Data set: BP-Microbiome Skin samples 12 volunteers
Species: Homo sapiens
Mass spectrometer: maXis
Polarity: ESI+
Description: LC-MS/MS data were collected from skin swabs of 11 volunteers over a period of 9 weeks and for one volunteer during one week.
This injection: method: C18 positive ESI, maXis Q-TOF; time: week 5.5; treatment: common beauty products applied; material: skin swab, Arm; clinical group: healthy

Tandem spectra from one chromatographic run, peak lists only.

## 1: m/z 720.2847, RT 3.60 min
181.0485   100%
199.0563   30%
182.0527   27%
295.0965   25%
163.0729   23%
176.0763   20%
546.3123   18%
241.0718   18%
313.0989   18%
161.0615   17%
343.1034   17%
145.1012   17%
151.0727   17%
184.0357   17%

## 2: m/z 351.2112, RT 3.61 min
351.2139   100%
154.1286   63%
160.0610   62%
349.1961   60%
225.1575   58%
104.9808   53%
331.7424   48%
115.1110   46%
119.0863   44%
121.0620   44%
191.0703   44%
332.2133   43%
349.2534   43%
281.0612   42%

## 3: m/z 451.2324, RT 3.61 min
231.1248   100%
451.2299   79%
147.0641   67%
433.2655   54%
410.1734   52%
259.0439   50%
208.0768   49%
335.2457   49%
387.1463   49%
285.0714   48%
251.1729   48%
163.0349   46%
389.2065   45%
402.2045   45%

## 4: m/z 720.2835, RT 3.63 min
181.0511   100%
343.1061   64%
327.1169   54%
151.0762   49%
297.1080   48%
155.0741   46%
184.0789   43%
325.0993   41%
671.6966   41%
221.9534   40%
481.1854   39%
496.1528   39%
354.8896   38%
646.3898   37%

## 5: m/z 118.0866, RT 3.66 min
118.0863   100%
109.6596   18%

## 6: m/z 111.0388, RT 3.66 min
87.0048   100%
99.0177   88%
100.0320   87%
102.0342   72%
79.0188   26%

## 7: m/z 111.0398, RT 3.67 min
108.0191   100%
99.0136   87%
87.0077   75%
100.0101   67%

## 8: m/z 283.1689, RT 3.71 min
107.0471   100%
265.1945   44%
163.0324   42%
127.0757   34%
189.1269   34%
108.0516   32%
189.1444   31%
135.1186   31%
173.0950   31%
261.2468   27%
249.2234   26%
147.0836   23%
240.1098   23%
248.1356   22%

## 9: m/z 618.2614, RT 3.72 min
618.2548   100%
484.1072   71%
165.1332   69%
317.0880   68%
615.2523   68%
405.1763   67%
235.0815   66%
273.1656   63%
395.2500   63%
459.1387   62%
616.2336   60%
249.0383   58%
477.2254   58%
374.1230   57%

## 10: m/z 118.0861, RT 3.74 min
118.0875   100%
115.2434   20%

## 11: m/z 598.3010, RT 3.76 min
184.0722   100%
598.3022   48%
207.0604   30%
297.1153   27%
161.0638   27%
119.0887   26%
203.0777   26%
565.8089   25%
221.0906   24%
324.2043   24%
184.1061   23%
213.1082   23%
235.0970   23%
153.0572   22%

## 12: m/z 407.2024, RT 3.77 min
407.1975   100%
405.2208   32%
183.1013   27%
364.3181   24%
371.1418   23%
226.1194   23%
362.2379   23%
111.0840   22%
183.0610   21%
391.2570   20%
251.1225   20%
203.0891   19%
225.0982   19%
251.1544   19%

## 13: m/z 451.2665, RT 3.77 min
451.2692   100%
298.1750   50%
181.1215   47%
237.1437   46%
89.0725   46%
256.1664   46%
290.1119   45%
399.2126   44%
249.1390   44%
379.1079   44%
227.1279   43%
233.1503   41%
295.1482   41%
155.1053   40%

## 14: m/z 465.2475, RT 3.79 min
124.0818   100%
431.2225   58%
221.1411   58%
412.0767   53%
177.1121   50%
197.0885   49%
165.1013   42%
307.1751   41%
438.9579   41%
245.1389   39%
135.0818   39%
146.0897   39%
388.0550   39%
175.0756   37%

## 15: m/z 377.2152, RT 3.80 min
359.2025   100%
267.2318   52%
215.1241   48%
155.0657   46%
245.1264   45%
163.0707   45%
203.0747   45%
217.1414   44%
341.1890   39%
231.1180   37%
335.1480   37%
318.1336   36%
357.1482   36%
185.1271   36%

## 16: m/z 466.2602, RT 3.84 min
245.1404   100%
413.2152   64%
167.0677   56%
171.1012   53%
313.1782   52%
327.8150   50%
431.2270   49%
355.1108   48%
151.0779   47%
185.1189   47%
223.0477   45%
263.1526   43%
395.1634   42%
227.1937   41%

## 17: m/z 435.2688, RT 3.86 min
167.0709   100%
187.0795   73%
205.0835   73%
182.0268   61%
382.0783   58%
326.1398   56%
156.0772   55%
285.1992   51%
366.2023   50%
191.0732   50%
240.0329   50%
265.1004   48%
174.0589   47%
431.2241   46%

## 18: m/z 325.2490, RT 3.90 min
265.1891   100%
159.1243   60%
307.2294   56%
282.2458   55%
161.1318   46%
274.1852   45%
264.2338   45%
121.0643   43%
323.1333   43%
265.2335   42%
153.0915   40%
155.1423   40%
291.2063   40%
267.2283   39%

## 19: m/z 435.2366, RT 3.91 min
213.1128   100%
417.2105   77%
113.0621   58%
259.1273   58%
276.8679   58%
167.0342   53%
207.1775   53%
418.2574   52%
173.0951   48%
433.2824   48%
179.0432   47%
214.1122   47%
231.1185   47%
258.0117   46%

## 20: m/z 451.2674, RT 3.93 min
449.2491   100%
275.0944   73%
351.2254   71%
368.2823   71%
85.0623   67%
151.0689   61%
260.9353   61%
416.6530   61%
219.0399   60%
213.0500   58%
233.1167   58%
263.1977   58%
123.0387   57%
209.1191   50%

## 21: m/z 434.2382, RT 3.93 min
214.1250   100%
399.1880   91%
340.1447   81%
378.2372   77%
399.2132   76%
293.1772   72%
123.0409   69%
377.2288   68%
180.9822   67%
263.1332   67%
209.0818   66%
243.2622   65%
194.0109   64%
173.0753   62%

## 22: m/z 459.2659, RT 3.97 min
459.2705   100%
441.2494   72%
416.2660   62%
399.2322   52%
309.0266   51%
426.2530   42%
441.1678   42%
155.1274   41%
334.2058   41%
279.0985   40%
133.0837   40%
163.1104   39%
245.1542   39%
195.1034   38%

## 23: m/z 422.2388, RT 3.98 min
217.1024   100%
123.0799   87%
227.1286   69%
213.1095   67%
387.2014   67%
231.1238   65%
245.1356   62%
239.1006   49%
225.1308   44%
209.0743   42%
368.0687   42%
405.2445   42%
217.1469   41%
140.0643   41%

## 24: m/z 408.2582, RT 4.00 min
373.2255   100%
245.1346   87%
231.1212   71%
374.2232   55%
125.0942   50%
342.1716   43%
217.1446   38%
107.0872   37%
203.1281   36%
398.2357   36%
139.0474   32%
218.1447   32%
392.2246   32%
223.0952   32%

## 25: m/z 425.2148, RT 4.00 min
425.2201   100%
423.1924   79%
388.2040   78%
197.1245   61%
251.1743   60%
417.1848   58%
389.2185   57%
99.0463   53%
143.0777   53%
209.0760   52%
211.1277   51%
250.9526   50%
218.1141   50%
233.1501   46%

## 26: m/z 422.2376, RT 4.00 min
227.1287   100%
387.1982   87%
199.0916   76%
403.2820   60%
82.0352   47%
376.2603   47%
123.0586   45%
189.1118   45%
370.2191   42%
183.0070   40%
255.1617   38%
265.1408   38%
166.1285   36%
227.0947   36%

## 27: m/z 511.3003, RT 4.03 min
507.5072   100%
119.1363   56%
203.1484   53%
497.2029   50%
289.1305   49%
351.1769   48%
210.0948   45%
137.1063   44%
155.0680   44%
209.1163   44%
326.8150   44%
265.1007   43%
428.2157   42%
156.1393   41%

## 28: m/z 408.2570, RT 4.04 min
373.2232   100%
374.2277   44%
355.2103   37%
245.1381   34%
246.1446   27%
135.0863   24%
391.2202   23%
143.1062   21%
323.9999   20%
245.2039   19%
155.1101   18%
159.1168   18%
157.0893   17%
213.1080   17%

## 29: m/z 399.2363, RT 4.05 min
399.2346   100%
307.2433   21%
99.0423   15%
222.1312   13%
227.1067   13%
124.0507   13%
239.1281   13%
381.2045   13%
175.1254   12%
225.1128   11%
265.1428   11%
378.1405   11%
118.9844   11%
195.2061   11%

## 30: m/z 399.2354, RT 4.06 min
399.2374   100%
125.0935   64%
303.1903   61%
319.0913   61%
279.0918   60%
184.0654   59%
381.1920   58%
97.0679   55%
365.1925   55%
107.0872   54%
189.1271   51%
212.9107   51%
165.0540   49%
283.1482   48%

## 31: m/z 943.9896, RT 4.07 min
943.9894   100%
455.1731   46%
261.0991   42%
580.6388   42%
289.1136   41%
359.1078   41%
269.0740   40%
163.0756   39%
320.0651   39%
752.2656   39%
685.0760   36%
935.2673   36%
548.8991   35%
463.2500   35%

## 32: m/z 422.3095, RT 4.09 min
269.1755   100%
395.1118   85%
377.1322   76%
229.1394   72%
151.0836   70%
203.0549   63%
109.1065   61%
343.1836   61%
165.0898   60%
173.1134   60%
354.8972   60%
351.0242   59%
358.2268   59%
170.9986   58%

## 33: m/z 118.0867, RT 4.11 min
118.0856   100%
99.9524   21%

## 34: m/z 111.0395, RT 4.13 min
100.0360   100%
97.0284   92%
79.0258   82%
88.0342   75%
99.0162   60%
100.9846   18%
80.0915   15%

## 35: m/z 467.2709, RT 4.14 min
467.2689   100%
133.0860   78%
449.2580   57%
138.0647   51%
102.0686   50%
188.1006   49%
152.0381   46%
301.1860   46%
215.1298   46%
93.0694   43%
247.1003   43%
362.1809   43%
91.0533   42%
438.5036   42%

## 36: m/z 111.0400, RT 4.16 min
98.5146   100%
99.5356   69%
108.5342   68%
98.4714   54%
90.5251   43%
96.0087   38%
109.0214   38%
94.5656   36%
107.6723   19%
87.7752   11%
98.5740   5%

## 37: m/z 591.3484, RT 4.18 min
278.1897   100%
279.1931   32%
233.1307   23%
519.3147   15%
387.2444   15%
168.1099   13%
191.1050   13%
591.3413   13%
535.8068   12%
243.1537   12%
243.7865   12%
102.0663   12%
478.3206   12%
533.3340   12%

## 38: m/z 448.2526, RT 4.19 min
245.1375   100%
413.2210   77%
151.0738   67%
433.2089   52%
387.2434   50%
181.1294   40%
243.1289   40%
363.1122   40%
393.2923   39%
245.1666   38%
307.1040   38%
446.2807   35%
228.1264   35%
179.1097   33%

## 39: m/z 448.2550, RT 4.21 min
433.2108   100%
228.1354   66%
434.2224   60%
173.0794   53%
413.2836   48%
376.2563   47%
265.1395   47%
219.1340   46%
389.1746   45%
155.0684   44%
275.1504   44%
273.1360   43%
171.1085   42%
176.1080   41%

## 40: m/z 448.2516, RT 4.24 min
413.2182   100%
227.1291   67%
414.2221   46%
123.0783   45%
228.1316   37%
243.1227   35%
255.1648   34%
187.0946   33%
170.0952   32%
433.2242   32%
125.0976   31%
216.1339   30%
111.0440   29%
171.0991   29%

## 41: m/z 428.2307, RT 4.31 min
293.1839   100%
350.1345   100%
155.0704   98%
257.0736   98%
211.0669   95%
229.0731   92%
149.0574   90%
127.1070   88%
135.0424   88%
202.1041   88%
223.1396   88%
313.0407   88%
142.0901   87%
209.1162   85%

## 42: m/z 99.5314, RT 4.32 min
88.0230   100%
82.0190   96%
97.0290   64%

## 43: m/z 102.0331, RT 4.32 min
88.0252   100%
79.0205   89%
100.0299   74%

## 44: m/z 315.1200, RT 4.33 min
149.0560   100%
259.0952   56%
207.0601   54%
147.1221   49%
158.9638   47%
255.2219   45%
256.2583   42%
99.0423   41%
239.1067   41%
153.0914   40%
134.0117   38%
235.1394   37%
219.2134   35%
242.1936   35%

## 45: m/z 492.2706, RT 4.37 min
133.0874   100%
89.0611   63%
114.1129   62%
176.1527   52%
301.1494   52%
317.2260   52%
189.0121   48%
225.1067   48%
211.1217   47%
123.0827   44%
472.2499   44%
287.1057   43%
473.2252   43%
105.0704   42%

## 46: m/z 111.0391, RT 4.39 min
111.0420   100%
86.9983   78%
74.9774   65%

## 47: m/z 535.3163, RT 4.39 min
102.0682   100%
535.3158   91%
257.1566   65%
319.0700   59%
221.1456   58%
459.2580   58%
133.0882   58%
478.8945   58%
131.0913   57%
90.0639   54%
232.1221   53%
347.2131   53%
321.1614   52%
89.0574   50%

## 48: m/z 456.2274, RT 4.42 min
239.1257   100%
211.0944   45%
456.2250   42%
240.1302   25%
256.8602   18%
267.1263   17%
291.2096   16%
165.1281   16%
245.1427   16%
241.1318   15%
291.2843   14%
145.1012   14%
261.0990   14%
211.1334   13%

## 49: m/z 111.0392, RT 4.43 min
98.5137   100%
88.0267   60%
111.0357   50%

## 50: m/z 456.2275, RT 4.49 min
423.2702   100%
369.7026   99%
407.1233   87%
167.1189   81%
209.7664   77%
210.1552   77%
189.1161   74%
179.0990   69%
373.2237   65%
399.2915   65%
359.2094   63%
279.0917   62%
193.1285   60%
109.0649   59%

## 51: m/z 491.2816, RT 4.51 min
491.2833   100%
471.2590   23%
181.1187   21%
432.2403   16%
357.1404   14%
89.0593   14%
247.1691   14%
473.2516   13%
209.1134   12%
165.0490   12%
310.1424   12%
228.1325   12%
287.1262   12%
307.7907   11%

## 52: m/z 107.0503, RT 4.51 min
107.0507   100%

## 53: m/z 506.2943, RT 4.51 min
471.2593   100%
453.2460   83%
301.1653   74%
227.1274   72%
498.7203   48%
318.1653   46%
283.1584   43%
305.1493   43%
376.8622   42%
454.6899   41%
125.0936   39%
115.0386   38%
228.1319   38%
454.2534   38%

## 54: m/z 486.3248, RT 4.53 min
303.2130   100%
229.1793   32%
377.2582   25%
469.3082   21%
99.0463   19%
95.0902   19%
233.1471   19%
230.2271   18%
187.1029   18%
434.3507   17%
463.1775   17%
304.2157   17%
149.0793   17%
163.1086   17%

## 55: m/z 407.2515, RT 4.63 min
407.2511   100%
139.0479   41%
252.1823   39%
237.0976   35%
343.0990   35%
215.1414   34%
298.1646   34%
99.0819   34%
185.0621   33%
199.0944   32%
341.1942   31%
387.2444   31%
405.2359   29%
352.2545   28%

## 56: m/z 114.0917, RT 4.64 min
114.0927   100%
100.0101   22%
97.0640   17%
87.0596   9%

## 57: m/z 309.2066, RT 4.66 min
293.2079   100%
293.1841   64%
95.0514   57%
279.1085   53%
272.8734   49%
279.1318   47%
93.0714   46%
203.1796   45%
217.1933   44%
283.1483   43%
113.0621   42%
275.1967   42%
195.1007   41%
250.9117   37%

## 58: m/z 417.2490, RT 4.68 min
417.2468   100%
105.0745   59%
243.1010   51%
265.2139   47%
155.1051   45%
246.1293   43%
195.1033   41%
243.1227   41%
348.1584   41%
354.8671   41%
399.1724   40%
127.0779   37%
268.0282   36%
120.9834   35%

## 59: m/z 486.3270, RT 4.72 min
451.2922   100%
229.1813   73%
303.2137   44%
149.0813   37%
257.1630   35%
167.0950   35%
185.1458   33%
449.2673   32%
388.1446   31%
143.1110   30%
305.9102   30%
297.1561   28%
425.1728   28%
273.2116   28%

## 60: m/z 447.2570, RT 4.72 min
149.0598   100%
149.0222   90%
193.1396   77%
203.1342   65%
217.1434   62%
83.0484   61%
259.1527   58%
305.1700   57%
204.1328   55%
414.2946   55%
157.1145   54%
270.1022   54%
241.1411   53%
263.9787   53%

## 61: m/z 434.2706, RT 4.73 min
375.2461   100%
245.1426   83%
227.1231   76%
399.2333   60%
229.1398   56%
253.1334   42%
398.2555   41%
314.8724   40%
375.2908   39%
231.1268   34%
123.0806   31%
417.2172   31%
365.2745   30%
189.1173   29%

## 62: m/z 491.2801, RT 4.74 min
491.2823   100%
240.2298   12%
220.1120   6%
457.3000   6%
193.1422   6%
317.7112   6%
187.1228   5%
186.1126   5%
301.1684   5%
193.0759   4%
473.2726   4%
139.0496   4%
273.0931   4%
366.2780   4%

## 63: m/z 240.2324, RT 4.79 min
240.2301   100%
114.1363   48%
163.0730   43%
189.1106   40%
225.0800   37%
164.0849   35%
220.9357   32%
225.0442   32%
195.1172   30%
99.0779   29%
80.9495   23%
123.0938   8%

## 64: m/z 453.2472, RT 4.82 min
451.3166   100%
232.1435   75%
364.2230   73%
288.2355   70%
434.2697   70%
451.2777   69%
152.1190   67%
111.0797   65%
170.1057   63%
157.0847   58%
180.1062   58%
296.2488   56%
203.1003   55%
361.1829   55%

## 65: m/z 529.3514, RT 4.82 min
529.3536   100%
199.1141   27%
527.0037   26%
294.2164   26%
415.2625   25%
509.3602   25%
235.7954   24%
143.1087   24%
294.2505   23%
155.1002   22%
217.1933   21%
382.2611   21%
282.1824   21%
359.0439   21%

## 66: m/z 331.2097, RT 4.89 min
149.0603   100%
126.0402   41%
263.0880   33%
151.0945   27%
279.2296   27%
109.1002   26%
219.1605   26%
278.9988   26%
201.1416   24%
136.0677   23%
313.2025   23%
230.8759   23%
151.0802   22%
189.1133   22%

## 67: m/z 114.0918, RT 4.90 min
114.0918   100%
94.0809   33%

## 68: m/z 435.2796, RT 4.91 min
433.2177   100%
433.2785   58%
183.0932   57%
249.7951   55%
399.1726   55%
145.0869   54%
135.1164   49%
388.2936   49%
177.0935   48%
417.3392   48%
431.2242   48%
197.1134   46%
275.1143   45%
418.2575   45%

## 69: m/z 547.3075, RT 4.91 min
146.0929   100%
177.1110   52%
547.3085   46%
243.1568   43%
221.1369   42%
87.0447   41%
111.0839   40%
199.0944   40%
219.1106   40%
511.3275   40%
324.7054   39%
537.5109   38%
80.0542   38%
133.0218   38%

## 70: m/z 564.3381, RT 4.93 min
133.0853   100%
124.0795   94%
529.3839   85%
383.1982   73%
455.2749   68%
274.8208   62%
329.9419   59%
140.0737   56%
188.1005   55%
342.8964   55%
157.1644   54%
173.0166   54%
164.0977   53%
340.6839   53%

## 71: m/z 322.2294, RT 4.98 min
229.1798   100%
303.2162   43%
155.1439   29%
230.1818   16%
304.2181   13%
131.0688   11%
173.1515   8%
95.0852   7%
305.2255   7%
149.0795   6%
75.0457   6%
156.1451   6%
127.9376   5%
103.0789   5%

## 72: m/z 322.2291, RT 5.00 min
303.2187   100%
229.1797   70%
155.1442   39%
95.0848   22%
230.1836   18%
304.2216   17%
287.0687   16%
115.1004   15%
143.9827   14%
137.1344   14%
191.1604   14%
303.1556   13%
155.1670   13%
209.0702   13%

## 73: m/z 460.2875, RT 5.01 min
140.0668   100%
198.0718   48%
285.2527   46%
332.9602   39%
450.1989   38%
171.0766   38%
273.1130   37%
374.3037   36%
175.1095   35%
193.1175   34%
280.2587   33%
396.0685   32%
171.1182   31%
425.2506   30%

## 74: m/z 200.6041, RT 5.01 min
182.0455   100%
190.0933   83%
177.8879   70%
184.1787   66%
184.1409   63%
185.1539   62%
155.1051   57%
183.1497   56%
123.9687   54%
161.9402   48%
176.8950   21%

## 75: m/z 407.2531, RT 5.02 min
407.2539   100%
294.9260   40%
151.1349   40%
147.1173   38%
115.0791   34%
252.1855   34%
290.1827   34%
94.0751   32%
156.0896   30%
80.9459   30%
299.1677   30%
135.0794   29%
121.0381   28%
388.2387   28%

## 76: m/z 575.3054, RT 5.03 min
387.1920   100%
143.1052   59%
123.1181   56%
213.1099   56%
294.2163   54%
401.2963   53%
393.1898   52%
573.2506   52%
311.2180   51%
259.0569   50%
227.1277   48%
558.3195   48%
356.2392   47%
558.9585   47%

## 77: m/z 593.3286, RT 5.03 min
227.1261   100%
177.1278   56%
557.2854   56%
539.2682   49%
147.1173   47%
558.2963   43%
158.0753   41%
591.2814   41%
410.2301   41%
402.2357   39%
334.1767   39%
385.2167   37%
125.0624   36%
400.2655   35%

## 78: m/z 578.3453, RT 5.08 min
227.1258   100%
561.3204   63%
540.3583   61%
184.0952   58%
578.3380   58%
165.1307   56%
343.1800   56%
261.1152   54%
371.2066   53%
337.0976   52%
471.1306   51%
87.0614   50%
231.1191   50%
284.1226   50%

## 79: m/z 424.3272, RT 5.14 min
157.1223   100%
99.0791   57%
215.1663   50%
407.2937   41%
167.0728   34%
183.0946   34%
233.1729   30%
175.1307   28%
195.1007   28%
193.1453   27%
161.1293   26%
186.8350   25%
155.1077   25%
316.1049   25%

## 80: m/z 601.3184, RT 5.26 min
227.1240   100%
583.3040   49%
584.3165   48%
161.1368   42%
171.0984   38%
109.1003   36%
271.1520   36%
259.1593   35%
200.1504   35%
413.2248   35%
295.0933   34%
338.2628   33%
377.2056   33%
563.3461   32%

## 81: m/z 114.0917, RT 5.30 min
114.0926   100%
110.8368   2%

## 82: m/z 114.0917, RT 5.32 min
114.0907   100%
97.0640   13%

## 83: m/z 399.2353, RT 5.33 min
399.2368   100%
248.2015   26%
99.0423   24%
361.2320   23%
362.0675   23%
193.0872   21%
397.1655   18%
364.2534   17%
379.3129   17%
384.2108   17%
161.1318   17%
323.1168   17%
168.0738   16%
175.1386   15%

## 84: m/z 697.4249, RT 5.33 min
697.4248   100%
509.3275   51%
523.2909   42%
695.4055   41%
583.1902   39%
146.0896   39%
203.1513   36%
357.2224   36%
342.0173   33%
596.8264   33%
359.2436   31%
653.1654   31%
360.1862   31%
396.8882   30%

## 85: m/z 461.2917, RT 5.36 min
393.3070   100%
302.1975   52%
126.0513   51%
227.1335   47%
459.7564   45%
317.2508   41%
107.0419   40%
394.3335   40%
290.2422   39%
85.0513   37%
175.1463   36%
206.1257   36%
189.1598   36%
445.2563   36%

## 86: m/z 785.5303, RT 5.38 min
268.2641   100%
371.3261   65%
269.2621   21%
351.2739   19%
443.3041   19%
393.3018   18%
393.3437   18%
399.2124   18%
679.2249   18%
268.3181   18%
352.6651   18%
177.1305   17%
347.1985   17%
300.1864   16%

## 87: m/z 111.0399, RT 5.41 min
88.0250   100%
99.0108   89%
100.0341   60%

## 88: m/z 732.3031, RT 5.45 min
177.0533   100%
203.1088   46%
327.1783   44%
369.1949   44%
395.2622   44%
728.4880   43%
648.8390   41%
211.1047   40%
251.1764   39%
364.1548   38%
587.7070   38%
201.1248   36%
325.1211   36%
119.0864   35%

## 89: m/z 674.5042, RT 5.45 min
674.5034   100%
135.0771   79%
337.1025   72%
175.1349   63%
99.0799   61%
337.2303   61%
237.1130   53%
277.1790   52%
117.0925   52%
147.1174   52%
149.1279   52%
481.2949   51%
151.1130   48%
285.1255   48%

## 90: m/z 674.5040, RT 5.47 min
674.5022   100%
671.3365   42%
351.1473   41%
175.1307   35%
349.2574   35%
565.1987   35%
195.1118   35%
487.2467   33%
193.1646   32%
128.9584   32%
140.0691   32%
183.1228   31%
233.1684   31%
469.3158   27%

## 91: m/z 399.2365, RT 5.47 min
399.2343   100%
295.1856   29%
181.0866   28%
201.0741   28%
153.0522   28%
269.2600   28%
343.3642   26%
191.1089   24%
133.0676   23%
135.1210   23%
332.2788   20%
225.9041   19%
380.9912   18%
384.2693   18%
